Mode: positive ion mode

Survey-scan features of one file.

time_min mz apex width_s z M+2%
17.75 552.544 1.8e2 4 1 -
17.75 578.565 1.5e2 4 - -
17.75 608.604 1.5e2 4 1 -
17.75 601.508 1.3e2 5 - -
17.75 520.475 1.3e2 21 - -
17.75 491.428 1.3e2 23 - -
17.75 465.413 1.2e2 23 - -
17.75 523.490 1.2e2 24 - -
17.75 507.460 1.2e2 6 - -
17.75 424.368 1.2e2 8 - -
17.76 531.443 1.7e2 3 - -
17.76 482.423 1.7e2 9 - -
17.76 529.433 1.6e2 7 - -
17.76 536.512 1.5e2 4 - -
17.76 534.494 1.4e2 19 - -
17.76 533.475 1.3e2 4 - -
17.76 477.413 1.2e2 20 - -
17.76 636.630 1.1e2 4 - -
17.77 410.352 2.2e2 30 - -
17.77 498.406 1.6e2 9 - -
17.77 618.589 1.4e2 15 1 -
17.77 441.369 1.3e2 4 - -
17.77 628.544 1.3e2 8 - -
17.77 648.639 1.3e2 7 - -
17.77 473.371 1.3e2 15 - -
17.77 632.607 1.3e2 4 - -
17.77 483.425 1.2e2 4 - -
17.77 451.395 1.2e2 17 - -
17.77 463.401 1.1e2 5 - -
17.78 548.511 1.5e2 9 - -
17.78 519.459 1.3e2 16 - -
17.78 505.442 1.3e2 26 - -
17.78 494.458 1.2e2 6 - -
17.78 475.397 1.2e2 43 - -
17.78 419.333 1.1e2 11 - -
17.79 454.382 2.2e2 13 - -
17.79 528.856 1.4e2 4 - -
17.79 634.626 1.2e2 3 - -
17.79 493.445 1.2e2 11 - -
17.80 486.826 4.7e2 3 1 66
